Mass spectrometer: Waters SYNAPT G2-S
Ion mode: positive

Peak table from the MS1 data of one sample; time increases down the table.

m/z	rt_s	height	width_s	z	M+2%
326.9406	484	8.7e2	36	-	-
249.0366	484	7.6e2	20	-	-
294.9880	484	7.2e2	33	-	-
267.1276	484	6.9e2	17	-	-
457.9644	484	6.5e2	36	-	-
290.9777	484	5.8e2	23	-	-
125.0254	484	5.5e2	23	-	-
489.9097	484	5.4e2	40	-	-
354.1842	484	5.2e2	21	-	-
664.4560	484	4.9e2	35	-	-
688.0053	484	3.5e2	43	-	-
263.0612	484	3.4e2	36	-	-
369.3824	484	3.4e2	48	-	-
582.9744	484	3.2e2	40	-	-
283.1736	484	3.1e2	20	-	-
189.0182	489	1.4e3	36	1	-
310.9731	489	1.3e3	32	-	-
400.0227	489	1.2e3	28	-	-
826.9974	489	1.2e3	25	1	-
399.0237	489	1.0e3	20	-	-
255.0912	489	9.8e2	28	-	-
648.0560	489	9.6e2	17	-	-
701.9861	489	9.2e2	25	-	-
171.1494	489	9.1e2	48	-	-
723.9694	489	7.9e2	40	-	-
165.9742	489	7.4e2	36	-	-
147.9912	489	7.3e2	35	-	-
295.0018	489	7.1e2	17	-	-
310.2000	489	6.6e2	80	-	-
745.9435	489	5.7e2	28	-	-
268.2624	489	5.2e2	56	-	-
707.9949	489	4.7e2	32	-	-
101.0086	489	4.6e2	48	-	-
206.0785	489	4.6e2	20	-	-
830.0026	489	4.4e2	25	-	-
817.0349	489	3.3e2	24	-	-
165.9653	489	3.1e2	15	-	-
468.3881	489	2.9e2	56	-	-
176.1074	489	2.8e2	45	-	-
689.1946	489	2.6e2	45	-	-
220.1178	493	1.4e3	20	-	-
451.9572	493	1.3e3	28	-	-
813.0241	493	1.3e3	24	-	-
541.0156	493	1.2e3	20	-	-
560.9994	493	9.5e2	28	-	-
157.0972	493	9.3e2	20	-	-
420.0111	493	7.1e2	28	-	-
230.1390	493	5.6e2	25	-	-
132.1022	493	5.2e2	53	-	-
253.0318	493	4.5e2	20	-	-
108.9958	493	4.5e2	32	-	-
723.9574	493	4.4e2	40	-	-
414.9957	493	4.3e2	15	-	-
820.0105	493	4.3e2	17	-	-
168.0677	493	4.2e2	32	-	-
207.0329	493	4.1e2	33	-	-
429.2362	493	3.5e2	40	-	-
194.1173	496	1.4e3	48	-	-
240.2321	496	1.3e3	63	-	-
506.2084	496	1.1e3	12	-	-
188.1750	496	1.0e3	24	-	-
242.1574	496	9.3e2	41	-	-
166.1076	496	9.2e2	20	-	-
309.2175	496	9.1e2	28	-	-
226.1437	496	8.6e2	25	-	-
140.0017	496	5.8e2	68	-	-
206.1025	496	5.5e2	25	-	-
126.1276	496	5.2e2	48	-	-
177.1120	496	5.1e2	60	-	-
206.1169	496	5.0e2	76	-	-
459.4732	496	4.2e2	77	-	-
382.1788	496	3.9e2	28	-	-
271.2011	496	3.7e2	40	-	-
687.0064	496	3.7e2	40	-	-
199.1801	496	3.6e2	35	-	-
211.1008	496	2.8e2	45	-	-
326.9633	496	2.6e2	76	-	-
158.9962	501	1.3e3	20	-	-
328.0546	501	1.2e3	16	-	-
139.0501	501	1.1e3	20	-	-
217.1178	501	1.0e3	13	-	-
157.1696	501	9.0e2	21	-	-
837.2380	501	8.0e2	53	-	-
121.0399	501	7.5e2	25	-	-
308.1849	501	6.6e2	61	-	-
140.1427	501	5.8e2	16	-	-
305.1565	501	4.2e2	16	-	-
322.2116	501	4.0e2	48	-	-
323.1967	501	4.0e2	65	-	-
221.0836	501	3.7e2	76	-	-
266.1600	501	3.2e2	32	-	-
203.0379	501	2.7e2	16	-	-
226.1805	504	1.5e3	40	-	-
209.1534	504	1.3e3	40	-	-
143.0319	504	9.6e2	16	-	-
143.0193	504	7.1e2	21	-	-
186.0752	504	5.6e2	16	-	-
395.0918	504	5.6e2	20	-	-
357.0678	504	4.8e2	60	-	-
171.0658	504	4.1e2	16	-	-
371.0643	504	3.4e2	20	-	-
187.1074	509	1.3e3	21	-	-
105.0546	509	8.4e2	16	-	-
144.0654	509	6.9e2	21	-	-
162.0766	509	5.7e2	16	-	-
164.0918	509	4.2e2	16	-	-
218.1387	513	1.3e3	15	-	-
399.0887	513	1.2e3	20	-	-
173.0931	513	3.2e2	16	-	-
267.1366	517	8.7e2	15	-	-
340.2261	517	4.5e2	20	-	-
416.0340	517	3.9e2	81	-	-
195.1569	517	3.0e2	40	-	-
429.0871	521	5.4e2	48	-	-
613.1881	521	4.1e2	28	-	-
430.2415	521	3.7e2	20	-	-
117.0548	524	1.4e3	24	-	-
354.7793	524	1.3e3	32	-	-
356.7778	524	4.9e2	20	-	-
701.4094	524	3.8e2	20	-	-
156.0425	529	1.2e3	35	-	-
688.5877	529	9.9e2	25	-	-
347.1823	529	9.1e2	48	-	-
414.7596	529	8.6e2	25	-	-
549.6370	529	8.4e2	17	-	-
396.7895	529	8.0e2	28	-	-
510.7398	529	7.7e2	21	-	-
576.6344	529	6.6e2	32	-	-
756.5689	529	6.5e2	17	-	-
792.5359	529	6.5e2	21	-	-
619.5887	529	6.4e2	25	-	-
332.8163	529	4.9e2	25	-	-
630.6019	529	3.9e2	25	2	-
666.5449	529	3.9e2	28	-	-
444.6853	532	1.4e3	28	-	-
414.7645	532	1.3e3	20	-	-
571.6336	532	1.2e3	21	1	59
514.6970	532	1.2e3	32	-	-
628.5809	532	1.2e3	25	1	-
646.5744	532	1.1e3	24	-	-
671.5892	532	1.1e3	17	1	-
523.6508	532	9.5e2	25	-	-
828.4860	532	9.2e2	21	-	-
566.7065	532	8.5e2	21	-	-
788.5451	532	8.1e2	21	-	-
608.6401	532	7.9e2	25	-	-
244.0751	532	7.7e2	17	-	-
551.6361	532	7.6e2	21	-	-
326.1093	532	7.5e2	17	-	-
674.5884	532	7.5e2	25	-	-
710.5472	532	7.3e2	20	-	-
610.5983	532	7.2e2	32	-	-
438.7218	532	6.6e2	37	-	-
772.5471	532	6.5e2	21	-	-
784.4895	532	6.3e2	21	-	-
428.7933	532	6.0e2	17	-	-
318.7841	532	5.9e2	21	-	-
222.8230	532	5.6e2	28	-	-
664.5434	532	5.4e2	28	-	-
582.5972	532	5.1e2	28	-	-
621.6048	532	5.1e2	17	-	-
544.6643	532	5.0e2	25	-	-
794.5224	532	5.0e2	20	-	-
527.2478	532	4.5e2	57	-	-
560.6159	532	4.0e2	28	-	-
650.6528	532	3.9e2	17	-	-
521.6541	537	1.4e3	25	-	-
728.5235	537	1.4e3	28	1	105
606.6410	537	1.2e3	21	-	-
528.6283	537	1.1e3	28	-	-
641.5892	537	1.1e3	25	-	-
594.6080	537	1.1e3	28	-	-
574.6349	537	1.1e3	28	-	-
609.5950	537	1.0e3	25	-	-
298.8133	537	1.0e3	37	-	-
514.7017	537	9.2e2	25	-	-
297.1458	537	9.2e2	12	-	-
526.6306	537	8.7e2	28	-	-
622.6089	537	8.5e2	20	1	-
372.8297	537	7.1e2	25	-	-
162.8996	537	6.9e2	40	-	-
826.5022	537	6.5e2	25	-	-
709.5513	537	6.0e2	25	-	-
481.6786	537	5.9e2	25	-	-
814.5666	537	5.9e2	25	-	-
480.6790	537	5.4e2	28	-	-
584.5945	537	5.2e2	21	-	-
741.5437	537	5.2e2	24	-	-
516.6962	537	5.1e2	21	-	-
300.8125	537	4.8e2	21	-	-
494.6905	537	4.8e2	37	-	-
828.5018	537	4.3e2	21	-	-
536.6845	537	4.3e2	25	-	-
306.3059	537	3.6e2	48	-	-
721.5737	537	3.2e2	24	-	-
812.5162	537	3.0e2	33	-	-
365.1567	541	1.3e3	44	-	-
289.1407	541	8.4e2	37	-	-
492.6892	541	7.5e2	32	-	-
446.6831	541	7.4e2	32	-	-
